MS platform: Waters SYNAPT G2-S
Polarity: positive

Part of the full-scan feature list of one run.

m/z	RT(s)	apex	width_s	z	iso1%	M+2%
340.1109	675	2.1e3	42	-	-	-
774.3432	680	4.7e3	26	2	141	-
178.0589	680	2.3e3	30	-	-	-
814.3816	680	1.9e3	44	-	-	-
779.3666	680	1.8e3	30	-	-	-
480.9247	683	6.6e3	16	-	-	-
200.0402	683	4.9e3	51	-	-	-
829.3543	683	3.4e3	34	-	-	-
143.0316	701	7.8e3	26	-	-	-
253.0077	701	5.8e3	30	-	-	-
260.0527	701	5.4e3	26	-	-	-
156.0766	701	3.4e3	69	-	-	-
301.1515	704	5.5e3	17	-	-	-
264.0893	704	2.9e3	30	-	-	-
831.4254	704	2.4e3	26	-	-	-
246.0796	710	5.8e3	39	-	-	-
832.2361	710	5.8e3	69	-	-	-
834.2332	710	5.0e3	56	1	46	-
282.1090	710	4.2e3	48	-	-	-
230.0956	710	3.7e3	64	-	-	-
300.1183	710	2.7e3	51	-	-	-
291.1180	713	8.0e3	39	-	-	-
168.0657	713	5.5e3	21	-	-	-
309.1284	713	4.8e3	39	-	-	-
453.1702	713	4.2e3	60	-	-	-
238.1183	713	4.1e3	69	-	-	-
102.0552	713	3.1e3	30	-	-	-
435.1603	713	2.8e3	39	-	-	-
216.0864	717	8.0e3	21	-	-	-
292.1018	717	7.2e3	16	-	-	-
274.0917	717	7.0e3	21	-	-	-
262.1283	717	6.4e3	16	-	-	-
234.0969	717	5.8e3	26	-	-	-
226.0700	717	5.3e3	16	-	-	-
238.0710	717	4.2e3	21	-	-	-
276.1437	717	4.0e3	39	-	-	-
696.3527	717	3.2e3	60	-	-	-
793.3781	717	3.0e3	34	-	-	-
258.1335	717	2.7e3	25	-	-	-
259.0924	717	2.6e3	16	-	-	-
827.3944	717	2.5e3	51	-	-	-
158.9509	722	6.5e3	25	-	-	-
317.1925	722	4.8e3	34	-	-	-
818.4071	722	4.6e3	30	-	-	-
825.4022	722	3.8e3	43	-	-	-
797.3788	722	2.6e3	69	-	-	-
819.3905	722	2.3e3	43	-	-	-
786.3944	722	1.8e3	64	-	-	-
835.3921	722	1.6e3	30	-	-	-
404.2140	726	4.3e3	25	-	-	-
297.1440	726	4.3e3	51	-	-	-
186.1060	726	2.7e3	64	-	-	-
808.3949	726	2.2e3	34	-	-	-
240.2317	731	4.6e3	73	-	-	-
839.4110	731	3.1e3	65	-	-	-
767.3849	731	3.0e3	39	-	-	-
817.4104	731	2.7e3	48	-	-	-
778.3716	731	1.9e3	34	-	-	-
109.0287	735	6.1e3	43	-	-	-
845.4021	735	4.5e3	21	-	-	-
333.0844	735	4.5e3	46	-	-	-
686.1979	735	4.3e3	102	1	53	-
202.0707	735	2.6e3	30	-	-	-
116.0709	740	5.9e3	46	-	-	-
635.7678	740	4.6e3	21	-	-	-
374.2132	740	3.7e3	18	-	-	-
346.2081	740	3.0e3	25	-	-	-
642.2320	740	3.0e3	21	-	-	-
710.0766	740	2.3e3	72	-	-	-
806.4045	740	2.0e3	30	-	-	-
206.1516	743	5.6e3	35	-	-	-
129.1026	743	4.5e3	43	-	-	-
318.1292	743	3.1e3	51	-	-	-
828.1035	747	6.4e3	37	3	88	-
843.4233	747	4.1e3	39	-	-	-
280.0952	747	3.8e3	30	-	-	-
828.2573	747	3.7e3	37	-	-	-
444.7293	747	2.0e3	34	-	-	-
479.2447	752	7.9e3	26	-	-	-
273.1441	756	5.9e3	30	-	-	-
309.1651	756	5.4e3	18	-	-	-
251.1135	756	3.9e3	34	-	-	-
114.0554	756	3.1e3	23	-	-	-
310.1871	756	2.0e3	26	-	-	-
102.0552	761	6.6e3	12	-	-	-
112.1124	761	6.1e3	14	-	-	-
610.1813	761	3.7e3	216	-	-	-
244.1654	761	3.4e3	43	-	-	-
601.3320	765	3.9e3	69	-	-	-
692.3679	765	3.2e3	26	-	-	-
710.2182	765	3.1e3	56	-	-	-
709.7884	765	2.4e3	35	-	-	-
800.4141	765	2.2e3	46	-	-	-
147.1129	770	7.6e3	17	-	-	-
848.1859	770	4.7e3	30	-	-	-
848.0592	770	3.8e3	39	-	-	-
835.2256	770	3.6e3	21	-	-	-
828.5803	770	2.4e3	26	-	-	-
832.4235	773	3.3e3	44	-	-	-
771.2607	777	5.1e3	21	-	-	-
198.0889	777	4.7e3	16	-	-	-
812.5565	782	8.1e3	14	-	-	-
823.3893	782	4.6e3	42	-	-	-
825.4035	782	3.3e3	46	-	-	-
810.0483	786	5.6e3	22	-	-	-
817.3968	786	2.6e3	21	-	-	-
787.2345	791	6.9e3	34	-	-	-
828.0839	791	4.4e3	86	-	-	-
826.9232	791	3.7e3	39	-	-	-
827.9176	791	3.6e3	106	-	-	-
762.2146	791	3.3e3	39	-	-	-
844.4213	791	2.7e3	34	-	-	-
831.4042	791	2.3e3	34	-	-	-
793.3941	795	4.0e3	60	-	-	-
826.4109	795	3.3e3	26	-	-	-
833.4015	795	3.1e3	39	-	-	-
807.4155	795	3.1e3	25	-	-	-
263.1596	795	2.9e3	17	-	-	-
796.4053	795	2.7e3	30	-	-	-
761.2195	800	3.3e3	120	-	-	-
128.0707	807	5.8e3	26	-	-	-
834.2417	807	4.6e3	201	-	-	-
836.2522	807	3.1e3	42	-	-	-
845.8981	807	3.0e3	42	-	-	-
828.4028	812	4.3e3	111	-	-	-
794.4097	816	6.0e3	30	-	-	-
832.2503	816	5.3e3	47	-	-	-
848.4151	816	4.5e3	35	-	-	-
813.3841	816	3.8e3	46	-	-	-
783.3853	821	4.9e3	76	-	-	-
797.1895	821	3.5e3	34	-	-	-
824.1447	821	3.3e3	26	-	-	-
841.8481	825	5.6e3	34	2	82	-
803.1510	825	4.9e3	47	-	-	-
842.1968	825	4.7e3	25	-	-	-
847.4590	825	4.7e3	47	3	98	-
842.0994	825	4.5e3	34	-	-	-
810.1456	825	4.5e3	34	-	-	-
849.7502	825	4.5e3	25	-	-	-
803.8889	825	4.4e3	30	-	-	-
808.4899	825	4.3e3	30	-	-	-
802.3349	825	4.2e3	39	-	-	-
846.0984	825	3.8e3	51	-	-	-
766.7492	825	3.6e3	60	-	-	-
793.3686	825	3.5e3	46	-	-	-
803.0557	825	3.2e3	30	-	-	-
817.0952	825	3.1e3	34	-	-	-
807.2907	830	7.9e3	34	-	-	-
847.6032	830	6.3e3	30	-	-	-
766.8782	830	6.3e3	30	-	-	-
807.1455	830	6.0e3	30	-	-	-
847.7059	830	5.8e3	35	-	-	-
841.3985	830	5.7e3	39	1	81	-
841.7537	830	4.6e3	64	2	95	-
800.9043	830	3.8e3	39	-	-	-
840.5933	830	3.7e3	39	2	87	-
793.1312	830	3.2e3	51	-	-	-
841.2036	833	7.5e3	35	-	-	-
729.9173	833	6.7e3	34	-	-	-
805.8000	833	6.7e3	21	-	-	-
803.7528	833	6.4e3	21	-	-	-
763.4520	833	6.3e3	63	-	-	-
832.6507	833	6.3e3	72	-	-	-
801.1923	833	5.4e3	39	-	-	-
799.8624	833	4.9e3	30	-	-	-
801.3917	833	4.9e3	72	-	-	-
842.5492	833	3.7e3	39	-	-	-
841.0008	833	3.7e3	39	-	-	-
840.8401	833	3.5e3	39	-	-	-
810.6424	837	5.8e3	72	-	-	-
786.1956	837	5.6e3	26	-	-	-
841.3058	837	5.5e3	39	-	-	-
838.3979	837	3.3e3	35	-	-	-
686.1992	837	2.8e3	37	-	-	-
770.3245	842	7.2e3	44	-	-	-
770.4203	842	6.6e3	39	-	-	-
791.7402	842	5.0e3	25	2	115	-
835.3019	842	4.3e3	37	-	-	-
770.1331	842	4.0e3	30	-	-	-
840.5481	842	3.8e3	26	-	-	-
766.6314	846	4.9e3	26	-	-	-
792.4073	846	4.5e3	39	-	-	-
835.4127	846	4.3e3	51	-	-	-
679.2067	846	3.6e3	25	-	-	-
803.7010	851	7.4e3	42	-	-	-
765.0928	851	4.9e3	34	-	-	-
804.1032	851	4.7e3	21	-	-	-
803.7998	851	4.4e3	39	-	-	-
843.9901	851	3.9e3	35	-	-	-
457.2010	854	7.4e3	17	-	-	-
765.1363	854	6.2e3	47	-	-	-
762.2665	854	6.2e3	26	-	-	-
848.4259	854	5.0e3	46	-	-	-
762.4104	854	4.4e3	42	-	-	-
841.0633	854	4.2e3	44	-	-	-
763.6895	859	6.0e3	34	-	-	-
763.5688	859	5.4e3	60	-	-	-
803.9040	859	5.2e3	21	-	-	-
843.4028	859	5.1e3	30	-	-	-
835.2452	859	5.1e3	25	-	-	-
805.3956	859	5.1e3	56	-	-	-
348.0691	859	4.9e3	68	-	-	-
763.0379	859	4.7e3	60	-	-	-
800.4141	859	4.6e3	42	-	-	-
730.8264	859	3.9e3	34	-	-	-
816.1404	859	3.8e3	21	-	-	-
821.0073	859	3.4e3	25	-	-	-
781.4011	859	3.2e3	30	-	-	-
815.6915	859	3.0e3	56	-	-	-
841.1029	863	4.7e3	51	3	102	-
770.5239	863	4.3e3	56	-	-	-
842.2568	863	3.7e3	37	-	-	-
814.1964	863	3.5e3	51	-	-	-
136.0619	863	3.5e3	63	-	-	-
807.8991	863	3.5e3	42	-	-	-
799.2972	863	2.9e3	39	-	-	-
816.8807	863	2.7e3	51	-	-	-
661.0560	867	6.1e3	16	-	-	-
770.3951	867	5.6e3	39	-	-	-
821.3972	867	5.4e3	55	-	-	-
771.4000	867	5.1e3	55	-	-	-
771.6292	867	4.6e3	35	-	-	-
839.4151	867	4.0e3	30	-	-	-
845.8709	867	3.3e3	34	-	-	-
842.6369	867	3.1e3	39	-	-	-
820.3081	872	6.3e3	22	-	-	-
820.5602	872	5.1e3	17	-	-	-
773.3887	872	4.0e3	42	-	-	-
731.0473	872	3.9e3	21	-	-	-
759.2264	872	3.2e3	39	-	-	-
820.1752	876	6.0e3	34	-	-	-
817.4037	876	3.5e3	37	-	-	-
763.5302	876	3.5e3	35	-	-	-
824.8546	876	3.4e3	30	-	-	-
813.3920	881	5.3e3	34	-	-	-
762.3859	881	4.9e3	46	-	-	-
848.3497	881	3.8e3	39	-	-	-
821.2391	881	3.7e3	47	-	-	-
843.4361	881	3.5e3	21	-	-	-
836.4145	881	3.5e3	42	-	-	-
833.4066	881	3.4e3	34	-	-	-
847.4472	881	3.3e3	30	-	-	-
830.5571	881	3.2e3	35	-	-	-
820.9940	881	2.7e3	47	-	-	-
810.2806	884	5.9e3	16	-	-	-
818.4107	884	4.8e3	39	-	-	-
845.4274	884	4.0e3	34	-	-	-
830.8590	884	3.5e3	39	-	-	-
819.1419	884	3.2e3	25	-	-	-
824.4114	884	2.6e3	65	-	-	-
615.3465	889	7.2e3	44	2	72	-
816.4185	889	4.3e3	56	-	-	-
761.7222	889	3.9e3	21	-	-	-
749.9615	889	3.9e3	26	-	-	-
828.4306	889	3.0e3	42	-	-	-
823.7423	889	2.6e3	34	-	-	-
814.5109	893	7.8e3	21	-	-	-
828.5983	893	7.5e3	35	-	-	-
829.1534	893	7.4e3	21	-	-	-
701.3550	893	6.8e3	21	-	-	-
764.9152	893	6.5e3	21	-	-	-
746.7995	893	5.6e3	26	-	-	-
515.7648	893	5.2e3	21	-	-	-
828.5128	893	4.9e3	44	-	-	-
816.0486	893	3.8e3	30	-	-	-
763.3760	893	3.7e3	25	-	-	-
688.8843	893	2.9e3	25	-	-	-
843.6008	893	2.8e3	30	-	-	-
843.8806	893	2.6e3	26	-	-	-
814.5966	897	5.8e3	65	-	-	-
829.2432	897	5.7e3	21	-	-	-
763.2189	897	3.3e3	26	-	-	-
832.4100	897	3.2e3	25	-	-	-
527.1556	897	2.9e3	26	-	-	-
844.4324	897	2.0e3	26	-	-	-
508.7572	902	8.0e3	33	2	54	-
828.8668	902	6.9e3	34	-	-	-
821.1105	902	3.2e3	26	-	-	-
360.1844	910	6.0e3	29	-	-	-
839.4410	910	2.2e3	17	-	-	-
347.1206	914	7.6e3	33	-	-	-
317.2177	914	6.7e3	25	-	-	-
205.1549	914	6.7e3	26	-	-	-
619.2532	914	4.8e3	46	-	-	-
104.1075	914	4.3e3	38	-	-	-
258.1096	914	3.8e3	33	-	-	-
828.2469	914	2.6e3	16	-	-	-
297.1440	914	2.6e3	38	-	-	-
331.1466	914	1.7e3	16	-	-	-
837.2333	919	3.6e3	173	-	-	-
130.0866	919	2.9e3	21	-	-	-
451.7368	919	2.3e3	21	2	59	-
193.1318	919	1.9e3	34	-	-	-
133.0977	919	1.6e3	21	-	-	-
476.2758	919	1.5e3	24	-	-	-
240.1177	919	1.5e3	26	-	-	-
193.1084	919	1.3e3	26	-	-	-
308.2170	919	1.2e3	17	-	-	-
381.0787	923	5.4e3	29	-	-	-
162.1127	923	4.0e3	62	-	-	-
412.2469	923	2.1e3	29	-	-	-
610.8255	923	2.0e3	17	-	-	-
330.1659	923	1.6e3	21	-	-	-
385.2541	923	1.2e3	24	-	-	-
380.0945	926	3.0e3	26	-	-	-
236.9920	926	1.6e3	24	-	-	-
307.0429	926	1.4e3	29	-	-	-
447.1361	926	1.2e3	25	-	-	-
824.5562	926	9.0e2	25	-	-	-
118.0869	931	2.6e3	50	-	-	-
442.7536	931	1.9e3	24	-	-	-
423.0882	931	1.0e3	37	-	-	-
837.6030	931	9.1e2	73	-	-	-
371.3279	931	6.4e2	29	-	-	-
761.6012	935	1.9e3	29	1	39	-
788.6026	935	1.2e3	119	-	-	-
785.6061	935	1.1e3	29	-	-	-
774.6032	935	1.1e3	25	-	-	-
773.6025	935	1.1e3	24	-	-	-
284.0483	935	8.4e2	95	-	-	-
491.0516	935	7.2e2	149	-	-	-
701.4091	935	7.1e2	82	-	-	-
228.1729	935	6.1e2	29	-	-	-
801.6335	940	5.8e3	24	1	33	-
100.0762	940	5.7e3	37	-	-	-
503.1059	940	4.8e3	205	-	-	-
813.6360	940	4.5e3	24	1	59	-
787.6169	940	3.9e3	29	1	57	-
504.1064	940	2.6e3	165	-	-	-
775.6232	940	2.2e3	20	1	72	-
489.0540	940	2.0e3	144	-	-	-
792.7083	940	1.8e3	41	1	40	-
799.6204	940	1.7e3	25	-	-	-
802.6265	940	1.5e3	32	-	-	-
613.1764	940	1.4e3	17	-	-	-
267.9989	940	1.4e3	83	-	-	-
209.1659	940	1.2e3	34	-	-	-
780.6997	940	1.2e3	46	-	-	-
192.9807	940	1.1e3	53	-	-	-
297.2171	940	9.8e2	202	-	-	-
445.0826	940	9.5e2	78	-	-	-
819.7246	940	9.0e2	34	-	-	-
818.7202	940	8.9e2	42	-	-	-
521.4537	940	8.7e2	25	-	-	-
789.6322	943	6.9e3	25	1	46	21
827.6484	943	5.0e3	24	1	52	-
326.9652	943	4.0e3	87	1	30	-
839.6480	943	2.9e3	20	1	57	-
284.1367	943	2.5e3	46	-	-	-
505.1041	943	1.8e3	46	-	-	-
722.5141	943	1.6e3	29	-	-	-
766.6901	943	1.4e3	29	-	-	-
751.2225	943	1.4e3	29	-	-	-
490.0544	943	1.2e3	46	-	-	-
268.1641	943	1.1e3	49	-	-	-
375.2224	943	9.7e2	29	-	-	-
787.6715	943	8.9e2	16	-	-	-
475.0030	943	8.6e2	164	-	-	-
401.9837	943	8.1e2	139	-	-	-
402.9825	943	7.8e2	58	-	-	-
808.7353	948	5.1e3	24	-	-	-
820.7344	948	4.0e3	24	1	46	-
575.5002	948	1.9e3	37	-	-	-
834.7461	948	1.6e3	37	1	71	-
806.7166	948	1.6e3	34	1	78	-
846.7632	948	1.5e3	17	-	-	-
297.0458	948	1.5e3	87	-	-	-
208.0327	948	1.4e3	54	-	-	-
792.6923	948	1.4e3	24	-	-	-
237.0790	948	1.4e3	91	-	-	-
535.4683	948	1.2e3	20	-	-	-
191.0011	948	9.9e2	58	-	-	-
781.7046	948	9.7e2	17	-	-	-
599.4998	948	9.5e2	37	-	-	-
357.0116	948	9.0e2	99	-	-	-
282.9942	948	8.3e2	53	-	-	-
495.4395	948	6.9e2	34	-	-	-
415.0354	952	7.8e3	75	1	41	31
796.7339	952	6.4e3	29	1	49	10
523.4694	952	3.5e3	32	1	32	-
834.7535	952	3.4e3	12	1	40	-
794.7222	952	3.2e3	24	1	68	-
782.7207	952	3.1e3	29	1	63	-
549.4865	952	3.0e3	29	1	28	-
268.9780	952	2.5e3	65	-	-	-
768.7045	952	2.4e3	29	1	51	-
209.0110	952	2.0e3	65	-	-	-
324.9861	952	1.9e3	61	1	33	-
787.6111	952	1.6e3	16	-	-	-
509.4552	952	1.3e3	25	-	-	-
265.0194	952	1.3e3	71	-	-	-
806.7287	952	1.3e3	20	-	-	-
802.6946	952	1.2e3	25	-	-	-
601.5162	952	1.2e3	25	1	53	-
291.9938	952	1.2e3	78	-	-	-
179.0353	952	8.8e2	41	-	-	-
308.0279	952	8.6e2	32	-	-	-
813.6875	952	8.2e2	17	-	-	-
446.1193	952	7.4e2	29	-	-	-
801.6886	952	6.7e2	49	-	-	-
